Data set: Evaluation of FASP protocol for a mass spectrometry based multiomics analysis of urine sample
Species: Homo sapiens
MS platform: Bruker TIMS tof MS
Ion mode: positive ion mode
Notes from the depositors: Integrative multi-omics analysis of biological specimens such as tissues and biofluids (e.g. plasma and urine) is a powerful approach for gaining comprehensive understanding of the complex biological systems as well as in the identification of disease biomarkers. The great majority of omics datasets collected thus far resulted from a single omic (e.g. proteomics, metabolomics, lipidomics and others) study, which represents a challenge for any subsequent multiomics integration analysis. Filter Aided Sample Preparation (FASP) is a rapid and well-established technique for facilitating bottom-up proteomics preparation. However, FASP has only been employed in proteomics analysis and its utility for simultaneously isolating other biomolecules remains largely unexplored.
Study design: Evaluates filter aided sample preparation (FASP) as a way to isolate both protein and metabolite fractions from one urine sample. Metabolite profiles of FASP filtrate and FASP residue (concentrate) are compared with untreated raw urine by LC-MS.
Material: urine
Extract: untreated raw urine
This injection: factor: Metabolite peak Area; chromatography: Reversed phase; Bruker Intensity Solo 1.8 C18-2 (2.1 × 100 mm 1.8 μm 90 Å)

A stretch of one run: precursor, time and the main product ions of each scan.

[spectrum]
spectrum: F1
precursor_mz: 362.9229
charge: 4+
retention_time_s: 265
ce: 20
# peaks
mz 43.0166 intens 64
mz 56.0483 intens 61
mz 56.9630 intens 65
mz 61.0112 intens 45
mz 74.0606 intens 55
mz 110.0754 intens 77
mz 123.0506 intens 84
mz 129.0982 intens 65
mz 134.0239 intens 67
mz 135.0271 intens 43
mz 172.0872 intens 100
mz 194.8642 intens 46
mz 199.9790 intens 60
mz 284.0931 intens 52
mz 349.1504 intens 69
mz 402.1439 intens 45
mz 421.2067 intens 52
mz 421.7091 intens 52
mz 513.7606 intens 58
mz 542.7762 intens 51
mz 570.7932 intens 55
mz 575.2783 intens 46

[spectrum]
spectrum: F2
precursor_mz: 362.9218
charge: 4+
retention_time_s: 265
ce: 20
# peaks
mz 41.8007 intens 57
mz 60.0454 intens 99
mz 84.0420 intens 68
mz 84.0791 intens 100
mz 129.1014 intens 44
mz 134.0248 intens 91
mz 160.0476 intens 65
mz 184.9584 intens 43
mz 188.0325 intens 51
mz 197.0121 intens 45
mz 199.0807 intens 47
mz 202.0981 intens 52
mz 215.9948 intens 62
mz 229.1245 intens 69
mz 233.0797 intens 97
mz 251.0759 intens 60
mz 271.6080 intens 68
mz 287.1552 intens 51
mz 339.1723 intens 83
mz 421.2059 intens 68
mz 727.3245 intens 69
mz 729.3479 intens 51

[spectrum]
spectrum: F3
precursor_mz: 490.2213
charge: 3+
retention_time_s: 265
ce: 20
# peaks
mz 43.0176 intens 100
mz 46.0640 intens 39
mz 68.0476 intens 39
mz 69.0313 intens 31
mz 74.0582 intens 34
mz 81.0323 intens 31
mz 85.0259 intens 34
mz 96.0811 intens 35
mz 97.0275 intens 39
mz 127.0363 intens 36
mz 130.0833 intens 42
mz 136.0742 intens 31
mz 145.0931 intens 53
mz 172.0708 intens 67
mz 181.0952 intens 43
mz 216.5897 intens 57
mz 236.0929 intens 37
mz 410.2267 intens 32
mz 446.7164 intens 35
mz 464.2352 intens 33
mz 465.7457 intens 41
mz 819.4454 intens 44

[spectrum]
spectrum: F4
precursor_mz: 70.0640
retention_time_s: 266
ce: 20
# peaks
mz 43.0534 intens 20
mz 49.1381 intens 4
mz 50.8002 intens 4
mz 52.2749 intens 4
mz 67.8492 intens 4
mz 70.0630 intens 100

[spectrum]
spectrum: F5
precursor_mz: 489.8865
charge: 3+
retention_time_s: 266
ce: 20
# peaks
mz 61.0283 intens 100
mz 69.0321 intens 70
mz 71.0491 intens 53
mz 84.0909 intens 50
mz 86.0940 intens 92
mz 116.0653 intens 51
mz 130.0850 intens 59
mz 145.0454 intens 49
mz 171.0830 intens 58
mz 238.0789 intens 48
mz 310.1601 intens 51
mz 353.1588 intens 50
mz 371.1729 intens 71
mz 410.2291 intens 86
mz 456.2202 intens 49
mz 460.1960 intens 61
mz 484.2079 intens 61
mz 516.7606 intens 50
mz 520.7476 intens 50
mz 556.7271 intens 59
mz 819.4492 intens 90
mz 820.4388 intens 45

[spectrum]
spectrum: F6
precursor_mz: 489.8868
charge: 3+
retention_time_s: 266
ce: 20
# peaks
mz 43.0176 intens 100
mz 44.0501 intens 55
mz 45.0334 intens 61
mz 46.0662 intens 57
mz 69.0321 intens 72
mz 85.0288 intens 65
mz 86.0960 intens 49
mz 116.0685 intens 52
mz 129.1083 intens 57
mz 132.0652 intens 85
mz 145.0950 intens 95
mz 155.0802 intens 57
mz 156.0629 intens 59
mz 189.0838 intens 51
mz 208.0905 intens 55
mz 223.1420 intens 57
mz 244.1296 intens 51
mz 353.1622 intens 85
mz 371.1812 intens 85
mz 400.1755 intens 60
mz 485.2112 intens 56
mz 534.7503 intens 52

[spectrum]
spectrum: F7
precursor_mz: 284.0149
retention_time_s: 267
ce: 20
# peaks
mz 41.0378 intens 20
mz 45.0330 intens 31
mz 51.0217 intens 37
mz 53.0385 intens 35
mz 57.0333 intens 22
mz 57.0704 intens 30
mz 67.0517 intens 35
mz 69.0314 intens 26
mz 69.0702 intens 23
mz 71.0477 intens 19
mz 72.0816 intens 21
mz 73.0286 intens 21
mz 81.0436 intens 30
mz 85.0245 intens 49
mz 123.0431 intens 21
mz 135.0267 intens 53
mz 152.0548 intens 100
mz 164.0797 intens 23
mz 174.9837 intens 19
mz 187.0309 intens 24
mz 204.0604 intens 36
mz 241.1257 intens 20

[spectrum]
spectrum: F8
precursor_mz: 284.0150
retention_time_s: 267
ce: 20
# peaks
mz 41.0399 intens 35
mz 42.0330 intens 74
mz 45.0317 intens 62
mz 46.0358 intens 28
mz 46.0663 intens 26
mz 50.0177 intens 30
mz 55.0542 intens 34
mz 57.0343 intens 35
mz 57.0697 intens 70
mz 81.0337 intens 34
mz 110.0693 intens 56
mz 113.1039 intens 24
mz 125.0215 intens 27
mz 140.0681 intens 25
mz 152.0553 intens 100
mz 159.0651 intens 30
mz 161.0403 intens 25
mz 168.0760 intens 30
mz 204.0606 intens 40
mz 204.1094 intens 26
mz 221.1316 intens 29
mz 265.1266 intens 26

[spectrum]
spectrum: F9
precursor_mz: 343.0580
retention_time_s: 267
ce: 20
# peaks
mz 45.0341 intens 21
mz 67.0281 intens 16
mz 73.0274 intens 21
mz 79.2089 intens 23
mz 84.0794 intens 27
mz 86.0585 intens 16
mz 109.0513 intens 31
mz 134.0518 intens 18
mz 135.0658 intens 16
mz 139.0378 intens 20
mz 150.0909 intens 20
mz 156.0751 intens 41
mz 166.0842 intens 100
mz 167.0868 intens 16
mz 168.0983 intens 84
mz 169.0352 intens 17
mz 169.1041 intens 23
mz 175.1192 intens 38
mz 183.9996 intens 23
mz 204.0740 intens 21
mz 257.1131 intens 27
mz 326.6528 intens 18

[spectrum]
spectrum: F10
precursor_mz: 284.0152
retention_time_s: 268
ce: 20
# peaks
mz 43.0164 intens 30
mz 43.0249 intens 34
mz 43.0528 intens 32
mz 45.0325 intens 100
mz 57.0701 intens 44
mz 69.0690 intens 35
mz 70.0649 intens 34
mz 71.0580 intens 34
mz 82.0396 intens 30
mz 85.0291 intens 32
mz 89.0609 intens 47
mz 110.0314 intens 32
mz 110.0692 intens 43
mz 135.0263 intens 52
mz 152.0532 intens 77
mz 163.0489 intens 30
mz 187.0318 intens 90
mz 193.1314 intens 32
mz 204.0598 intens 37
mz 226.0777 intens 32
mz 237.1196 intens 42
mz 242.1469 intens 48

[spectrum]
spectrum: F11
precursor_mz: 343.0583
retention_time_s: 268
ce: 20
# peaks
mz 56.0509 intens 26
mz 57.0686 intens 26
mz 70.0709 intens 24
mz 72.0856 intens 36
mz 86.0585 intens 25
mz 88.0350 intens 31
mz 109.0499 intens 36
mz 111.0706 intens 28
mz 120.0442 intens 34
mz 129.0690 intens 38
mz 131.0826 intens 28
mz 150.1220 intens 26
mz 156.0808 intens 25
mz 160.1000 intens 23
mz 166.0821 intens 94
mz 167.0260 intens 26
mz 167.0536 intens 42
mz 167.0705 intens 24
mz 168.0975 intens 100
mz 205.1355 intens 37
mz 209.0868 intens 24
mz 225.1002 intens 25

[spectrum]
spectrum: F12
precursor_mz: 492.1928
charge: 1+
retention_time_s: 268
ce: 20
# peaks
mz 67.0564 intens 24
mz 85.0249 intens 22
mz 115.0365 intens 19
mz 123.0432 intens 24
mz 127.0377 intens 32
mz 137.0604 intens 22
mz 138.0497 intens 23
mz 147.1012 intens 38
mz 149.0412 intens 27
mz 154.0818 intens 19
mz 173.0558 intens 18
mz 182.0778 intens 20
mz 190.0830 intens 23
mz 201.1214 intens 27
mz 214.0677 intens 19
mz 223.1423 intens 42
mz 269.0953 intens 27
mz 294.1433 intens 22
mz 310.1573 intens 21
mz 353.1666 intens 46
mz 354.1698 intens 19
mz 371.1766 intens 100

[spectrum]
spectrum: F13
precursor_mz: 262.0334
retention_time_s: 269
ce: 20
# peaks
mz 43.0176 intens 4
mz 53.0383 intens 4
mz 57.0334 intens 5
mz 81.0332 intens 3
mz 85.0272 intens 6
mz 91.0524 intens 7
mz 94.0584 intens 4
mz 95.0475 intens 3
mz 99.0420 intens 5
mz 107.0468 intens 4
mz 119.0473 intens 19
mz 120.0508 intens 4
mz 123.0411 intens 8
mz 136.0725 intens 100
mz 137.0747 intens 4
mz 147.0414 intens 10
mz 159.0621 intens 7
mz 165.0526 intens 9
mz 199.0042 intens 6
mz 216.0284 intens 67
mz 217.0326 intens 6
mz 218.0212 intens 3

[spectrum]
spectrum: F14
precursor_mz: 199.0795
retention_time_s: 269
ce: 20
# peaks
mz 42.0328 intens 54
mz 43.0167 intens 29
mz 43.0279 intens 31
mz 44.0493 intens 30
mz 44.9827 intens 28
mz 54.0317 intens 21
mz 56.0486 intens 25
mz 69.0311 intens 23
mz 70.0632 intens 46
mz 126.1242 intens 38
mz 138.0635 intens 18
mz 154.1189 intens 23
mz 155.0548 intens 20
mz 155.9963 intens 11
mz 156.0616 intens 100
mz 182.0946 intens 28

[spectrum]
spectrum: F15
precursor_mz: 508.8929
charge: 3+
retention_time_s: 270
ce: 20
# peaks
mz 43.0166 intens 42
mz 55.0168 intens 48
mz 56.0482 intens 75
mz 60.0425 intens 72
mz 91.0375 intens 39
mz 97.0251 intens 64
mz 127.0367 intens 69
mz 129.1012 intens 41
mz 137.0788 intens 75
mz 222.1413 intens 51
mz 249.0482 intens 52
mz 271.1360 intens 42
mz 353.6837 intens 62
mz 439.2358 intens 44
mz 459.2423 intens 63
mz 499.8973 intens 45
mz 532.2661 intens 43
mz 556.5872 intens 55
mz 574.2639 intens 46
mz 600.7857 intens 100
mz 663.7991 intens 61
mz 682.3114 intens 53

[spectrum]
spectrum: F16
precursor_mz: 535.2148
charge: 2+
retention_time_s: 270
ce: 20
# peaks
mz 57.0319 intens 48
mz 84.0784 intens 64
mz 85.0261 intens 88
mz 99.0420 intens 100
mz 113.0318 intens 64
mz 143.0789 intens 56
mz 149.1067 intens 45
mz 163.6996 intens 61
mz 171.0790 intens 84
mz 195.0729 intens 56
mz 198.0616 intens 49
mz 214.0127 intens 68
mz 229.1270 intens 45
mz 256.1245 intens 47
mz 305.1270 intens 48
mz 321.0728 intens 99
mz 327.1252 intens 47
mz 373.1626 intens 80
mz 415.1735 intens 49
mz 444.2011 intens 49
mz 475.1933 intens 76
mz 528.1985 intens 64

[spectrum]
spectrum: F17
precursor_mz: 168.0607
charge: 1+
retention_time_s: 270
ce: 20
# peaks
mz 41.0380 intens 71
mz 53.0388 intens 100
mz 64.0295 intens 80
mz 72.1060 intens 18
mz 76.0366 intens 18
mz 116.9337 intens 18
mz 121.0725 intens 18
mz 133.8881 intens 18
mz 135.9877 intens 18
mz 140.0201 intens 18

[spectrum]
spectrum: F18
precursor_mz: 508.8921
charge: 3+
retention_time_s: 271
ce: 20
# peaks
mz 41.0378 intens 65
mz 43.0176 intens 72
mz 44.0493 intens 48
mz 45.0385 intens 34
mz 59.0178 intens 35
mz 73.0274 intens 40
mz 104.9991 intens 42
mz 115.0848 intens 39
mz 127.0365 intens 35
mz 145.0485 intens 100
mz 156.1119 intens 40
mz 186.0572 intens 35
mz 192.0364 intens 38
mz 204.0877 intens 33
mz 316.0840 intens 42
mz 387.0672 intens 34
mz 426.2076 intens 34
mz 435.2185 intens 74
mz 439.2423 intens 55
mz 519.7643 intens 55
mz 521.2538 intens 55
mz 681.8072 intens 60

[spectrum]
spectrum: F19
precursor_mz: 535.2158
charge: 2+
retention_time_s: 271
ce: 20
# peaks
mz 69.0324 intens 29
mz 100.0707 intens 29
mz 116.0705 intens 28
mz 121.0606 intens 34
mz 128.0693 intens 24
mz 158.0562 intens 31
mz 195.0399 intens 23
mz 211.1375 intens 29
mz 222.0751 intens 39
mz 230.0670 intens 26
mz 254.0715 intens 26
mz 257.0692 intens 24
mz 263.0407 intens 36
mz 277.0609 intens 25
mz 301.1098 intens 29
mz 373.1686 intens 100
mz 373.6638 intens 33
mz 374.1650 intens 34
mz 399.1865 intens 31
mz 568.2724 intens 26
mz 745.3300 intens 58
mz 746.3304 intens 37

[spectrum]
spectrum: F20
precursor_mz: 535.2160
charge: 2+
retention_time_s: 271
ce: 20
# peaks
mz 56.0484 intens 39
mz 61.0269 intens 29
mz 102.0545 intens 25
mz 127.0352 intens 65
mz 136.0719 intens 29
mz 143.0805 intens 37
mz 145.0478 intens 84
mz 145.0978 intens 27
mz 171.0763 intens 27
mz 179.0850 intens 34
mz 184.1039 intens 25
mz 199.1023 intens 30
mz 207.1161 intens 27
mz 302.1282 intens 28
mz 373.1649 intens 46
mz 373.6561 intens 50
mz 427.6759 intens 30
mz 454.6900 intens 27
mz 470.2070 intens 25
mz 535.2185 intens 46
mz 631.2626 intens 36
mz 745.3228 intens 100

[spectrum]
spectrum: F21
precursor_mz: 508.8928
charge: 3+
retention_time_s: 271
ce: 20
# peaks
mz 43.0173 intens 29
mz 45.0330 intens 40
mz 57.0379 intens 32
mz 61.0272 intens 43
mz 84.0793 intens 37
mz 85.0265 intens 29
mz 87.0411 intens 37
mz 116.0672 intens 32
mz 144.1098 intens 33
mz 145.0479 intens 100
mz 181.0841 intens 30
mz 204.0809 intens 29
mz 223.0858 intens 29
mz 377.0862 intens 37
mz 438.7372 intens 72
mz 463.2326 intens 34
mz 472.4173 intens 29
mz 501.7566 intens 31
mz 507.1412 intens 39
mz 511.2583 intens 30
mz 624.2879 intens 44
mz 682.8137 intens 37

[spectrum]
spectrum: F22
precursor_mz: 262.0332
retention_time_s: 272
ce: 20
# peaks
mz 43.0174 intens 14
mz 53.0382 intens 11
mz 58.0639 intens 6
mz 59.0481 intens 23
mz 60.0803 intens 21
mz 66.0409 intens 5
mz 85.0266 intens 25
mz 91.0520 intens 34
mz 107.0462 intens 8
mz 109.0632 intens 7
mz 117.0549 intens 5
mz 119.0472 intens 21
mz 123.0417 intens 13
mz 136.0736 intens 100
mz 137.0769 intens 18
mz 145.0481 intens 6
mz 147.0427 intens 6
mz 165.0525 intens 9
mz 185.0782 intens 5
mz 216.0286 intens 86
mz 217.0307 intens 6
mz 226.9978 intens 5

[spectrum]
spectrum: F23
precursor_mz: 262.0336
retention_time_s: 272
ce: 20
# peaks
mz 43.0172 intens 11
mz 45.0321 intens 3
mz 53.0366 intens 3
mz 59.0481 intens 23
mz 60.0831 intens 4
mz 85.0276 intens 37
mz 91.0530 intens 13
mz 95.0480 intens 4
mz 119.0470 intens 14
mz 122.0257 intens 4
mz 123.0435 intens 6
mz 136.0736 intens 100
mz 137.0754 intens 10
mz 144.0979 intens 3
mz 145.0487 intens 6
mz 147.0424 intens 15
mz 165.0525 intens 11
mz 199.0028 intens 5
mz 202.9967 intens 4
mz 216.0295 intens 54
mz 217.0337 intens 7
mz 219.1308 intens 5

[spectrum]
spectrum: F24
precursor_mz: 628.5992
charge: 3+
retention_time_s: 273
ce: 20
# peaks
mz 102.0520 intens 36
mz 110.0699 intens 39
mz 116.0669 intens 25
mz 133.0581 intens 30
mz 181.0565 intens 22
mz 204.0806 intens 26
mz 217.0780 intens 56
mz 245.0714 intens 52
mz 249.0925 intens 23
mz 296.1318 intens 25
mz 325.1201 intens 31
mz 356.0530 intens 25
mz 368.1726 intens 22
mz 396.0741 intens 32
mz 428.6709 intens 36
mz 527.7723 intens 23
mz 576.2202 intens 37
mz 591.2311 intens 26
mz 622.9294 intens 28
mz 628.6053 intens 100
mz 785.3416 intens 22
mz 1017.7407 intens 23

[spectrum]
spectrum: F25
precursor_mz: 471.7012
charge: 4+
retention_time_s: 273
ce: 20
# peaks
mz 44.0484 intens 80
mz 85.0463 intens 43
mz 107.0592 intens 47
mz 110.0702 intens 100
mz 116.0708 intens 48
mz 189.0812 intens 37
mz 212.0996 intens 41
mz 217.0830 intens 59
mz 217.0970 intens 39
mz 235.0723 intens 41
mz 268.1012 intens 38
mz 327.1245 intens 63
mz 384.1723 intens 47
mz 413.1829 intens 44
mz 413.4333 intens 38
mz 463.8619 intens 49
mz 475.5554 intens 49
mz 540.5662 intens 53
mz 546.7596 intens 39
mz 612.7782 intens 57
mz 613.2754 intens 42
mz 857.2084 intens 43

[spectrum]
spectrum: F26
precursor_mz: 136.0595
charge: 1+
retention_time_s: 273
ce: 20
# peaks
mz 40.0254 intens 54
mz 45.9992 intens 10
mz 49.0776 intens 10
mz 53.0356 intens 65
mz 53.0435 intens 46
mz 53.9960 intens 100
mz 54.0093 intens 33
mz 66.0336 intens 62
mz 67.9876 intens 58
mz 82.0255 intens 26
mz 102.9268 intens 10
mz 118.0630 intens 46
mz 119.0471 intens 60
mz 127.0027 intens 10
mz 136.0592 intens 69

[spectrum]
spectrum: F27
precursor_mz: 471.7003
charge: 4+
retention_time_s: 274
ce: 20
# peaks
mz 44.0501 intens 100
mz 60.0441 intens 38
mz 70.0638 intens 35
mz 70.0779 intens 44
mz 84.0792 intens 38
mz 110.0681 intens 72
mz 136.0597 intens 76
mz 168.9756 intens 43
mz 172.0940 intens 40
mz 181.0572 intens 44
mz 199.0686 intens 40
mz 217.0740 intens 51
mz 245.0746 intens 58
mz 288.1097 intens 36
mz 435.1631 intens 41
mz 465.2101 intens 43
mz 470.1732 intens 40
mz 523.9053 intens 76
mz 524.2316 intens 43
mz 555.7610 intens 35
mz 648.2964 intens 45
mz 756.3371 intens 40

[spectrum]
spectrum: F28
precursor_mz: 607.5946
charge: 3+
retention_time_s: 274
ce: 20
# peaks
mz 69.0312 intens 36
mz 115.0833 intens 38
mz 143.0791 intens 40
mz 145.0474 intens 65
mz 162.0529 intens 33
mz 166.0587 intens 34
mz 171.0709 intens 48
mz 246.0368 intens 35
mz 255.1422 intens 31
mz 266.1102 intens 41
mz 270.1358 intens 32
mz 391.5260 intens 45
mz 449.1504 intens 32
mz 499.5595 intens 52
mz 541.5754 intens 34
mz 574.2104 intens 44
mz 586.7932 intens 68
mz 587.2816 intens 98
mz 601.5913 intens 35
mz 607.5961 intens 100
mz 668.8152 intens 51
mz 756.8264 intens 33

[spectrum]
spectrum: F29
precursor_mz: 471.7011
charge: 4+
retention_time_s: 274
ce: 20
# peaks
mz 42.0326 intens 52
mz 55.0540 intens 60
mz 88.0379 intens 42
mz 110.0698 intens 95
mz 110.0934 intens 45
mz 121.0280 intens 63
mz 136.0596 intens 100
mz 136.0723 intens 54
mz 139.0478 intens 45
mz 156.0724 intens 42
mz 171.0742 intens 38
mz 207.0894 intens 43
mz 215.0394 intens 40
mz 232.1394 intens 52
mz 235.0774 intens 39
mz 242.1120 intens 48
mz 381.1407 intens 45
mz 504.8884 intens 41
mz 523.5669 intens 39
mz 541.5757 intens 47
mz 547.9136 intens 41
mz 703.8187 intens 47

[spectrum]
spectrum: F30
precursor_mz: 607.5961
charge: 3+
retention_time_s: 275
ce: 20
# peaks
mz 68.0485 intens 47
mz 72.5027 intens 42
mz 85.0271 intens 93
mz 103.0370 intens 44
mz 166.0548 intens 62
mz 171.0731 intens 53
mz 230.1088 intens 77
mz 310.1328 intens 41
mz 391.8622 intens 52
mz 392.1956 intens 67
mz 435.2238 intens 41
mz 445.5468 intens 46
mz 499.5624 intens 100
mz 499.8961 intens 55
mz 500.5605 intens 50
mz 553.5876 intens 47
mz 553.9131 intens 62
mz 586.7911 intens 85
mz 587.7882 intens 41
mz 667.8103 intens 62
mz 689.3237 intens 65
mz 749.3447 intens 70

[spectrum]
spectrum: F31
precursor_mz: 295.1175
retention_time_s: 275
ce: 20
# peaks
mz 43.0554 intens 59
mz 45.0325 intens 55
mz 53.0365 intens 100
mz 67.0516 intens 61
mz 72.0525 intens 54
mz 79.0540 intens 62
mz 121.0278 intens 77
mz 122.0692 intens 61
mz 128.0519 intens 56
mz 132.0646 intens 56
mz 136.0720 intens 59
mz 145.0742 intens 93
mz 149.0687 intens 56
mz 162.0866 intens 57
mz 174.0993 intens 66
mz 184.0869 intens 54
mz 202.1183 intens 59
mz 203.1259 intens 90
mz 230.1151 intens 62
mz 233.0908 intens 59
mz 269.1219 intens 56
mz 277.1051 intens 64

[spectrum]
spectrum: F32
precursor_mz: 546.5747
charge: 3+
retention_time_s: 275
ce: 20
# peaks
mz 43.0167 intens 41
mz 91.0390 intens 45
mz 131.0786 intens 43
mz 143.0771 intens 59
mz 145.0505 intens 30
mz 171.0727 intens 39
mz 195.0775 intens 40
mz 241.1260 intens 30
mz 268.1219 intens 31
mz 279.0879 intens 31
mz 289.1519 intens 41
mz 316.1266 intens 31
mz 384.1344 intens 38
mz 495.2574 intens 61
mz 495.7591 intens 83
mz 498.2573 intens 37
mz 549.2728 intens 31
mz 550.7514 intens 35
mz 576.2834 intens 96
mz 576.7841 intens 100
mz 657.8109 intens 61
mz 1054.5913 intens 38

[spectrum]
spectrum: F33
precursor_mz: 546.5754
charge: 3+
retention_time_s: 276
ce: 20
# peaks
mz 69.0332 intens 91
mz 85.0274 intens 67
mz 86.0593 intens 39
mz 97.0760 intens 36
mz 116.0669 intens 41
mz 145.0476 intens 85
mz 145.0950 intens 100
mz 166.0464 intens 30
mz 171.0748 intens 43
mz 432.8729 intens 36
mz 495.2602 intens 92
mz 495.7630 intens 71
mz 525.2635 intens 30
mz 548.7643 intens 34
mz 576.2850 intens 78
mz 576.7861 intens 53
mz 577.2894 intens 41
mz 588.2803 intens 39
mz 657.3094 intens 61
mz 657.8105 intens 87
mz 691.8154 intens 33
mz 738.3374 intens 39

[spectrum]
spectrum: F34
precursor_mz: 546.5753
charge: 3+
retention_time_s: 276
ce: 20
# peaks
mz 43.0170 intens 44
mz 61.0275 intens 44
mz 69.0324 intens 100
mz 70.0665 intens 23
mz 85.0290 intens 27
mz 97.0266 intens 26
mz 126.0531 intens 21
mz 139.0363 intens 24
mz 141.0971 intens 27
mz 145.0474 intens 69
mz 145.0931 intens 37
mz 148.0476 intens 22
mz 171.0743 intens 42
mz 325.6616 intens 22
mz 495.2567 intens 48
mz 495.7569 intens 32
mz 576.2848 intens 48
mz 576.7908 intens 38
mz 657.3104 intens 28
mz 657.8056 intens 60
mz 673.8266 intens 23
mz 738.3315 intens 63

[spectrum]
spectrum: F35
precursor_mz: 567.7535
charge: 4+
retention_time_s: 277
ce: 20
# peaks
mz 43.0536 intens 21
mz 70.0639 intens 100
mz 84.0431 intens 33
mz 115.0849 intens 26
mz 139.0827 intens 22
mz 226.0774 intens 26
mz 253.1229 intens 22
mz 366.1308 intens 23
mz 492.2100 intens 23
mz 504.2105 intens 21
mz 516.2350 intens 24
mz 516.4845 intens 22
mz 542.2523 intens 29
mz 559.2450 intens 22
mz 562.9996 intens 43
mz 563.5059 intens 20
mz 583.0007 intens 31
mz 649.9457 intens 23
mz 682.2897 intens 20
mz 687.9711 intens 23
mz 701.3066 intens 21
mz 866.8578 intens 23

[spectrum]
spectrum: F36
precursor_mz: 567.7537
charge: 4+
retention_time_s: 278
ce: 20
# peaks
mz 70.0639 intens 48
mz 86.0604 intens 62
mz 116.0703 intens 41
mz 144.0608 intens 43
mz 145.0487 intens 43
mz 180.0351 intens 47
mz 189.0863 intens 63
mz 225.0793 intens 47
mz 293.1479 intens 44
mz 498.2317 intens 46
mz 563.0043 intens 45
mz 563.2552 intens 49
mz 570.2664 intens 77
mz 581.9312 intens 46
mz 593.9442 intens 48
mz 607.2553 intens 47
mz 655.6061 intens 70
mz 655.9226 intens 100
mz 687.9807 intens 67
mz 713.6473 intens 42
mz 713.9785 intens 47
mz 759.3632 intens 50

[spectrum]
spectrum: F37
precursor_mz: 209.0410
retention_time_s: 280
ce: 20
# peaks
mz 40.0252 intens 54
mz 41.0379 intens 100
mz 43.0534 intens 35
mz 53.0012 intens 43
mz 61.0076 intens 60
mz 70.0642 intens 42
mz 83.0480 intens 48
mz 84.1818 intens 9
mz 133.0261 intens 46
mz 135.0563 intens 42
mz 150.0503 intens 44
mz 163.0523 intens 42
mz 163.0850 intens 35
mz 190.0846 intens 55
mz 193.1308 intens 48

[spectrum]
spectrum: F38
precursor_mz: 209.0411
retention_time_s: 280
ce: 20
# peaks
mz 45.0324 intens 100
mz 45.0532 intens 43
mz 51.0202 intens 84
mz 54.0320 intens 29
mz 118.0406 intens 74
mz 148.0611 intens 72
mz 150.1081 intens 100
mz 152.0330 intens 95
mz 190.0847 intens 59
mz 191.1162 intens 74

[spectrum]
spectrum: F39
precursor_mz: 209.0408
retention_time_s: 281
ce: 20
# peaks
mz 45.0333 intens 57
mz 51.0220 intens 72
mz 79.0160 intens 72
mz 97.0265 intens 66
mz 120.0676 intens 36
mz 120.0785 intens 100
mz 125.0952 intens 54
mz 155.0418 intens 73
mz 162.0352 intens 66
mz 163.0865 intens 49
mz 204.8697 intens 13

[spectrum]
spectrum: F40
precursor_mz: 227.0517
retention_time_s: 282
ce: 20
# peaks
mz 42.0357 intens 57
mz 44.0484 intens 63
mz 45.0323 intens 57
mz 51.0239 intens 86
mz 55.0293 intens 50
mz 55.9348 intens 45
mz 57.0320 intens 62
mz 58.0677 intens 51
mz 67.0538 intens 48
mz 70.0636 intens 46
mz 81.0321 intens 68
mz 81.0449 intens 72
mz 82.0636 intens 47
mz 83.0506 intens 67
mz 84.0799 intens 100
mz 85.0812 intens 54
mz 121.0654 intens 49
mz 125.0163 intens 45
mz 133.0242 intens 48
mz 136.0748 intens 76
mz 154.0685 intens 55
mz 198.1230 intens 47

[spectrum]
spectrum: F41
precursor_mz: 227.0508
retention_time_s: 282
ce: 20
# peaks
mz 41.0379 intens 37
mz 42.0337 intens 100
mz 43.0170 intens 88
mz 44.0501 intens 35
mz 45.0341 intens 31
mz 54.0047 intens 36
mz 60.0802 intens 32
mz 70.0282 intens 36
mz 70.0652 intens 89
mz 70.0729 intens 50
mz 73.0782 intens 34
mz 80.0292 intens 37
mz 84.0421 intens 39
mz 84.0792 intens 32
mz 85.0275 intens 29
mz 103.0398 intens 30
mz 125.0755 intens 30
mz 138.0023 intens 30
mz 148.0370 intens 62
mz 165.0521 intens 34
mz 167.0363 intens 38
mz 211.1401 intens 38

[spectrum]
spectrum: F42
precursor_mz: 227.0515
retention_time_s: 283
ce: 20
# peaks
mz 40.0173 intens 54
mz 42.0326 intens 57
mz 43.0187 intens 58
mz 44.0501 intens 100
mz 46.0640 intens 97
mz 53.0378 intens 81
mz 54.0328 intens 53
mz 56.0488 intens 59
mz 58.0642 intens 54
mz 69.0326 intens 50
mz 69.0586 intens 55
mz 77.0375 intens 85
mz 97.0731 intens 69
mz 103.0531 intens 69
mz 108.0408 intens 50
mz 134.0447 intens 65
mz 138.9993 intens 72
mz 139.0470 intens 80
mz 142.0861 intens 69
mz 164.1146 intens 78
mz 167.0360 intens 50
mz 182.0761 intens 53

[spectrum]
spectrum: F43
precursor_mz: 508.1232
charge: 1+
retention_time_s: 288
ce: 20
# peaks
mz 122.0578 intens 2
mz 140.0423 intens 7
mz 150.0519 intens 32
mz 151.0551 intens 3
mz 166.0219 intens 2
mz 168.0237 intens 2
mz 183.0480 intens 100
mz 184.0525 intens 5
mz 326.0807 intens 29
mz 327.0819 intens 7

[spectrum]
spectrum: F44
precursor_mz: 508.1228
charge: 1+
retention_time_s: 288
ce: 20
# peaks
mz 140.0430 intens 7
mz 150.0524 intens 33
mz 151.0581 intens 3
mz 183.0482 intens 100
mz 184.0507 intens 6
mz 326.0822 intens 38
mz 327.0845 intens 6

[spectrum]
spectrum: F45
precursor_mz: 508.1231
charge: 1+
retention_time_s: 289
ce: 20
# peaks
mz 140.0425 intens 12
mz 150.0522 intens 25
mz 166.0223 intens 3
mz 183.0481 intens 100
mz 184.0503 intens 4
mz 326.0818 intens 32
mz 327.0849 intens 6

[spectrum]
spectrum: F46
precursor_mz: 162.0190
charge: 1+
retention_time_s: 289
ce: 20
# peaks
mz 42.9794 intens 15
mz 51.0224 intens 77
mz 52.0286 intens 80
mz 56.9336 intens 83
mz 60.9855 intens 100
mz 67.0231 intens 15
mz 73.0056 intens 15
mz 108.0419 intens 60
mz 114.8693 intens 15
mz 130.8970 intens 15
mz 131.1237 intens 15
mz 142.0397 intens 15
mz 143.0582 intens 37
mz 144.1039 intens 15
mz 158.8950 intens 15

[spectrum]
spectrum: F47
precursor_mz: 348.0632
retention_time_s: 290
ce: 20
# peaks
mz 42.0344 intens 44
mz 44.0485 intens 41
mz 45.0440 intens 39
mz 68.0475 intens 31
mz 72.0824 intens 33
mz 112.0484 intens 44
mz 117.0728 intens 34
mz 123.0402 intens 30
mz 130.0463 intens 40
mz 140.0432 intens 38
mz 141.1009 intens 35
mz 154.0487 intens 41
mz 155.0535 intens 44
mz 156.0730 intens 31
mz 172.0344 intens 34
mz 174.1450 intens 100
mz 183.0473 intens 58
mz 183.1440 intens 41
mz 185.0547 intens 66
mz 196.9741 intens 47
mz 203.0630 intens 31
mz 332.0757 intens 34

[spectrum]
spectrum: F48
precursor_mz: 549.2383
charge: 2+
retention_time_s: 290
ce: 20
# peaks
mz 44.0501 intens 16
mz 70.0628 intens 14
mz 127.0486 intens 16
mz 132.0632 intens 15
mz 150.0543 intens 13
mz 158.0424 intens 11
mz 195.0737 intens 14
mz 210.0694 intens 13
mz 263.0837 intens 17
mz 310.0714 intens 12
mz 326.0799 intens 19
mz 326.1394 intens 12
mz 399.1830 intens 42
mz 431.7879 intens 12
mz 456.9849 intens 10
mz 483.7151 intens 22
mz 513.7186 intens 24
mz 540.7607 intens 12
mz 549.2351 intens 100
mz 550.7515 intens 15
mz 608.2738 intens 13
mz 699.3173 intens 20

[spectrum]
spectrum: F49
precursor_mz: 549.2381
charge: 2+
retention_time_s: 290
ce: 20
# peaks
mz 70.0630 intens 24
mz 143.0432 intens 14
mz 150.0503 intens 13
mz 159.0243 intens 15
mz 212.0890 intens 13
mz 229.1130 intens 100
mz 232.0645 intens 14
mz 294.6507 intens 14
mz 329.1521 intens 13
mz 353.0848 intens 14
mz 389.1701 intens 13
mz 399.1777 intens 30
mz 430.5349 intens 13
mz 484.2060 intens 25
mz 497.2457 intens 19
mz 499.1830 intens 13
mz 513.7234 intens 18
mz 540.2303 intens 13
mz 549.2369 intens 37
mz 699.2934 intens 14
mz 869.3664 intens 25
mz 870.4143 intens 24

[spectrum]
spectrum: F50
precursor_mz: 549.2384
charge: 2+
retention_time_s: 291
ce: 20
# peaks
mz 43.0177 intens 20
mz 46.0277 intens 15
mz 70.0643 intens 36
mz 121.0653 intens 18
mz 132.0630 intens 27
mz 150.0535 intens 21
mz 185.0896 intens 20
mz 215.1031 intens 21
mz 224.0504 intens 14
mz 227.0989 intens 14
mz 229.1157 intens 24
mz 326.0769 intens 15
mz 348.1561 intens 17
mz 399.1814 intens 26
mz 457.1942 intens 18
mz 549.2360 intens 100
mz 551.2372 intens 15
mz 641.7780 intens 18
mz 699.2971 intens 21
mz 856.3477 intens 14
mz 869.3403 intens 15
mz 870.3610 intens 20

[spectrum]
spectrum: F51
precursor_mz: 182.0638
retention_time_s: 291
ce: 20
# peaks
mz 42.0331 intens 100
mz 43.0168 intens 7
mz 43.0288 intens 41
mz 43.0432 intens 7
mz 44.0489 intens 12
mz 46.9045 intens 7
mz 50.0135 intens 7
mz 57.0448 intens 8
mz 58.0274 intens 10
mz 67.0264 intens 10
mz 68.0232 intens 14
mz 69.0067 intens 19
mz 69.0295 intens 7
mz 69.0440 intens 18
mz 81.0579 intens 8
mz 112.0491 intens 9
mz 122.0765 intens 9
mz 135.0892 intens 7
mz 140.0427 intens 28
mz 165.0368 intens 35
mz 167.0415 intens 80
mz 182.0640 intens 89

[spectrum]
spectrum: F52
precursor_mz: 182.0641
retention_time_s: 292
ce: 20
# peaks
mz 41.0378 intens 22
mz 42.0218 intens 42
mz 42.0331 intens 100
mz 43.0278 intens 22
mz 43.0357 intens 28
mz 55.0134 intens 14
mz 68.0232 intens 34
mz 69.0439 intens 36
mz 71.0236 intens 14
mz 77.0363 intens 14
mz 110.0312 intens 21
mz 121.0735 intens 21
mz 122.0034 intens 14
mz 125.0213 intens 14
mz 136.0961 intens 20
mz 137.0419 intens 15
mz 140.0422 intens 21
mz 163.0855 intens 15
mz 165.0400 intens 24
mz 167.0406 intens 75
mz 180.0224 intens 15
mz 182.0656 intens 90

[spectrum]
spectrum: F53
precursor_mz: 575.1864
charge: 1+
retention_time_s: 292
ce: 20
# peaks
mz 110.0333 intens 5
mz 124.0369 intens 4
mz 132.0667 intens 3
mz 135.0282 intens 7
mz 136.0391 intens 2
mz 152.0542 intens 100
mz 153.0576 intens 10
mz 154.0290 intens 2
mz 160.0744 intens 3
mz 164.0298 intens 2
mz 171.0908 intens 3
mz 183.0696 intens 3
mz 226.1158 intens 3
mz 240.0863 intens 3
mz 244.0943 intens 2
mz 263.0964 intens 3
mz 271.0402 intens 3
mz 271.0876 intens 3
mz 292.0977 intens 3
mz 333.2013 intens 3
mz 573.5529 intens 4
mz 575.1887 intens 5

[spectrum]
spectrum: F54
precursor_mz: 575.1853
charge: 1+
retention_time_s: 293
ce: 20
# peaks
mz 57.0686 intens 4
mz 60.0547 intens 3
mz 123.0419 intens 4
mz 135.0271 intens 8
mz 136.0323 intens 7
mz 140.0669 intens 3
mz 152.0539 intens 100
mz 152.0867 intens 4
mz 153.0568 intens 13
mz 167.0305 intens 3
mz 167.0546 intens 4
mz 172.0582 intens 3
mz 201.1207 intens 4
mz 210.0852 intens 3
mz 245.1470 intens 3
mz 284.0944 intens 8
mz 353.0086 intens 4
mz 399.0199 intens 3
mz 400.0093 intens 3
mz 425.9681 intens 4
mz 539.1170 intens 3
mz 575.1871 intens 6

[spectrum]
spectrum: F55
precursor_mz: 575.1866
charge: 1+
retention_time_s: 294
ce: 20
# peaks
mz 57.0700 intens 4
mz 103.0512 intens 3
mz 110.0327 intens 7
mz 120.0424 intens 3
mz 122.0273 intens 3
mz 126.0345 intens 4
mz 134.0412 intens 4
mz 135.0277 intens 15
mz 144.0998 intens 3
mz 152.0540 intens 100
mz 153.0531 intens 6
mz 155.0546 intens 3
mz 167.0528 intens 3
mz 182.0629 intens 6
mz 208.0243 intens 3
mz 230.1123 intens 3
mz 255.1101 intens 3
mz 272.0847 intens 4
mz 272.1002 intens 3
mz 292.0959 intens 3
mz 360.0808 intens 3
mz 567.8784 intens 3

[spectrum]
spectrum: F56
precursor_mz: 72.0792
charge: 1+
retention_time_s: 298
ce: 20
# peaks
mz 42.0479 intens 9
mz 46.1892 intens 9
mz 49.0787 intens 9
mz 53.7177 intens 9
mz 56.0476 intens 100
mz 56.2041 intens 9
mz 57.0558 intens 30
mz 59.9101 intens 9
mz 67.9735 intens 9
mz 69.8523 intens 9

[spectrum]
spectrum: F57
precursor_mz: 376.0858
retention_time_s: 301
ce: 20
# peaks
mz 56.0475 intens 13
mz 57.0307 intens 9
mz 61.0376 intens 10
mz 84.0794 intens 20
mz 119.0331 intens 9
mz 129.0986 intens 31
mz 130.1051 intens 8
mz 135.0522 intens 12
mz 135.0644 intens 11
mz 136.0604 intens 9
mz 141.0532 intens 9
mz 148.0630 intens 10
mz 162.0734 intens 12
mz 183.0591 intens 9
mz 190.0479 intens 8
mz 193.1028 intens 11
mz 198.1210 intens 16
mz 226.1188 intens 13
mz 244.0463 intens 100
mz 244.1262 intens 28
mz 357.2077 intens 12
mz 376.0876 intens 29

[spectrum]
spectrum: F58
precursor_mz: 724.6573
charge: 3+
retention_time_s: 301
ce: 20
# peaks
mz 71.0702 intens 13
mz 72.0808 intens 21
mz 157.0834 intens 13
mz 170.1262 intens 14
mz 171.0745 intens 16
mz 184.0762 intens 14
mz 185.0515 intens 23
mz 198.1202 intens 15
mz 254.1462 intens 16
mz 339.1957 intens 16
mz 388.1440 intens 13
mz 442.2242 intens 19
mz 481.2273 intens 15
mz 501.0454 intens 14
mz 504.2076 intens 14
mz 674.7899 intens 17
mz 694.3024 intens 16
mz 720.3428 intens 14
mz 724.6559 intens 100
mz 892.4043 intens 14
mz 892.9158 intens 16
mz 985.4531 intens 15

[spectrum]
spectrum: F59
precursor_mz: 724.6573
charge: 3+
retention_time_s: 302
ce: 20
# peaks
mz 70.0261 intens 8
mz 70.0624 intens 8
mz 130.0494 intens 15
mz 169.1319 intens 10
mz 171.0723 intens 9
mz 174.0831 intens 12
mz 185.0514 intens 11
mz 188.0664 intens 8
mz 256.0894 intens 8
mz 259.0988 intens 9
mz 271.1025 intens 9
mz 367.1425 intens 9
mz 388.1393 intens 21
mz 519.7370 intens 8
mz 700.9719 intens 9
mz 712.3239 intens 8
mz 715.3309 intens 9
mz 718.6470 intens 10
mz 722.3509 intens 11
mz 724.6541 intens 100
mz 892.4119 intens 36
mz 892.9151 intens 22

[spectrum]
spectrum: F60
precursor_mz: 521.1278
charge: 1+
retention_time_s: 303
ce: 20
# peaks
mz 70.0641 intens 49
mz 120.0802 intens 46
mz 143.0830 intens 37
mz 166.0702 intens 84
mz 167.0530 intens 44
mz 179.0889 intens 40
mz 186.0743 intens 48
mz 192.0952 intens 45
mz 203.0946 intens 42
mz 208.1079 intens 39
mz 218.1343 intens 64
mz 223.0764 intens 61
mz 242.1120 intens 44
mz 247.1246 intens 100
mz 257.0788 intens 49
mz 303.9826 intens 37
mz 320.0953 intens 43
mz 344.1286 intens 41
mz 357.0959 intens 53
mz 366.1478 intens 37
mz 396.4683 intens 38
mz 425.6826 intens 43
